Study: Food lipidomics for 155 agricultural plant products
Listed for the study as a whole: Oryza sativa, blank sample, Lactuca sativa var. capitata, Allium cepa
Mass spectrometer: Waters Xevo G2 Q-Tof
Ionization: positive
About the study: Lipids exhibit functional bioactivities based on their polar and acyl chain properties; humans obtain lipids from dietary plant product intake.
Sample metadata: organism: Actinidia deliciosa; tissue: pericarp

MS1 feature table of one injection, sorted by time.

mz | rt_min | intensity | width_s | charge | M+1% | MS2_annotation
383.369 | 3.25 | 1.5e3 | 5 | - | - |
312.325 | 3.26 | 1.8e4 | 3 | 1 | 18 |
429.371 | 3.26 | 6.6e3 | 4 | 1 | 27 |
383.364 | 3.26 | 2.2e3 | 3 | - | - |
584.421 | 3.27 | 3.3e3 | 5 | - | - |
585.424 | 3.27 | 2.6e3 | 5 | - | - |
567.417 | 3.27 | 2.3e3 | 5 | 1 | 43 |
592.457 | 3.29 | 1.2e4 | 4 | 1 | 39 |
395.366 | 3.29 | 1.2e4 | 4 | 1 | 32 |
597.413 | 3.29 | 3.2e3 | 5 | 1 | 37 |
635.453 | 3.29 | 2.8e3 | 3 | 1 | 29 |
617.441 | 3.30 | 5.4e3 | 7 | 1 | 37 |
738.509 | 3.30 | 2.9e3 | 3 | 1 | 46 |
255.210 | 3.30 | 2.6e3 | 4 | - | - |
1172.854 | 3.30 | 1.8e3 | 3 | - | - |
1171.855 | 3.32 | 1.5e3 | 4 | - | - |
774.563 | 3.32 | 1.3e3 | 5 | 1 | 32 |
652.477 | 3.34 | 1.7e3 | 4 | - | - |
321.315 | 3.34 | 1.1e3 | 4 | - | - |
338.341 | 3.35 | 2.8e4 | 4 | 1 | 26 |
675.677 | 3.35 | 2.0e3 | 2 | - | - |
652.481 | 3.35 | 1.6e3 | 7 | - | - |
577.445 | 3.36 | 2.6e3 | 5 | 1 | 33 |
594.472 | 3.39 | 2.5e4 | 4 | 1 | 38 |
1175.877 | 3.39 | 2.2e3 | 5 | 1 | 71 |
397.382 | 3.40 | 3.7e4 | 4 | 1 | 33 | C29H49+
858.534 | 3.40 | 3.7e3 | 4 | 1 | 49 |
599.427 | 3.40 | 3.0e3 | 6 | 1 | 36 |
874.541 | 3.40 | 2.0e3 | 4 | 1 | 76 |
1170.915 | 3.40 | 1.9e3 | 5 | 1 | 95 |
597.490 | 3.40 | 1.9e3 | 5 | - | - |
393.334 | 3.42 | 5.3e3 | 5 | 1 | 28 |
391.284 | 3.46 | 2.0e3 | 14 | - | - |
568.427 | 3.47 | 2.3e4 | 6 | 1 | 58 |
420.319 | 3.47 | 1.2e3 | 8 | - | - |
551.423 | 3.49 | 2.1e4 | 6 | 1 | 49 |
399.346 | 3.49 | 9.5e3 | 9 | 1 | 29 |
427.357 | 3.49 | 2.4e3 | 12 | - | - |
954.615 | 3.51 | 2.2e5 | 5 | 1 | 57 |
835.537 | 3.51 | 1.1e4 | 5 | - | - |
959.573 | 3.51 | 6.3e3 | 5 | - | - |
800.576 | 3.51 | 1.5e3 | 12 | - | - |
567.421 | 3.51 | 1.5e3 | 7 | - | - |
740.520 | 3.51 | 1.4e3 | 14 | - | - |
806.545 | 3.51 | 1.3e3 | 7 | - | - |
777.534 | 3.51 | 1.3e3 | 11 | - | - |
741.526 | 3.51 | 1.1e3 | 10 | - | - |
850.545 | 3.55 | 2.5e4 | 5 | 1 | 45 |
833.518 | 3.55 | 2.5e4 | 7 | - | - |
573.487 | 3.55 | 2.0e4 | 7 | 1 | 46 |
445.364 | 3.55 | 3.1e3 | 10 | - | - |
802.598 | 3.55 | 1.2e3 | 13 | - | - |
599.504 | 3.60 | 1.7e3 | 5 | - | - |
778.537 | 3.61 | 3.1e5 | 6 | 1 | 50 | C44H76NO8P [M+H]+
930.616 | 3.61 | 5.2e3 | 3 | - | - |
758.495 | 3.61 | 1.9e3 | 7 | - | - |
736.491 | 3.63 | 9.2e4 | 4 | 1 | 47 | PE 36:6, C41H70NO8P [M+H]+
1471.980 | 3.63 | 6.5e3 | 3 | 1 | 84 |
1514.027 | 3.63 | 4.8e3 | 3 | 1 | 84 |
728.520 | 3.63 | 2.4e3 | 5 | - | - |
595.470 | 3.63 | 1.2e3 | 7 | - | - |
762.527 | 3.64 | 7.7e3 | 4 | 1 | 45 |
746.511 | 3.64 | 1.9e3 | 6 | - | - |
778.399 | 3.64 | 1.8e3 | 3 | - | - |
400.333 | 3.65 | 9.6e3 | 3 | - | - |
745.497 | 3.65 | 5.2e3 | 4 | - | - |
561.412 | 3.65 | 1.9e3 | 5 | - | - |
379.319 | 3.67 | 5.4e3 | 3 | - | - |
732.559 | 3.67 | 5.3e3 | 4 | 1 | 40 |
568.427 | 3.68 | 7.2e3 | 6 | 1 | 54 |
784.553 | 3.68 | 2.4e3 | 5 | 1 | 44 |
766.542 | 3.68 | 1.9e3 | 6 | 1 | 48 |
956.633 | 3.70 | 2.3e4 | 5 | 1 | 62 |
754.538 | 3.70 | 9.6e3 | 9 | 1 | 49 |
961.590 | 3.70 | 3.1e3 | 5 | 1 | 61 |
710.479 | 3.70 | 1.1e3 | 28 | - | - |
852.560 | 3.72 | 8.3e3 | 5 | 1 | 47 |
835.532 | 3.72 | 8.3e3 | 6 | - | - |
575.501 | 3.72 | 7.3e3 | 6 | 1 | 42 |
551.424 | 3.72 | 3.1e3 | 7 | 1 | 31 |
429.371 | 3.74 | 6.0e4 | 5 | 1 | 33 | C29H49O2+
521.421 | 3.74 | 2.7e3 | 5 | - | - |
792.560 | 3.79 | 2.5e5 | 6 | 1 | 51 |
613.482 | 3.79 | 4.2e4 | 6 | 1 | 43 |
714.550 | 3.79 | 1.7e4 | 6 | 1 | 45 |
335.257 | 3.79 | 3.1e3 | 7 | - | - |
595.471 | 3.79 | 2.8e3 | 5 | 1 | 32 |
757.531 | 3.79 | 1.8e3 | 5 | - | - |
862.593 | 3.79 | 1.7e3 | 11 | - | - |
820.588 | 3.79 | 1.4e3 | 6 | - | - |
780.552 | 3.82 | 3.0e5 | 8 | 1 | 49 | C44H78NO8P [M+H]+
738.506 | 3.82 | 8.9e4 | 5 | 1 | 48 | PE 36:5, C41H72NO8P [M+H]+
863.579 | 3.82 | 1.4e3 | 9 | - | - |
428.386 | 3.82 | 1.1e3 | 7 | - | - |
710.469 | 3.82 | 1.1e3 | 14 | - | - |
878.575 | 3.84 | 5.1e3 | 6 | - | - |
932.631 | 3.87 | 5.0e4 | 8 | 1 | 55 |
601.516 | 3.87 | 3.0e3 | 12 | 1 | 51 |
429.372 | 3.89 | 2.6e4 | 8 | - | - | C29H49O2+
768.558 | 3.89 | 1.2e4 | 7 | - | - |
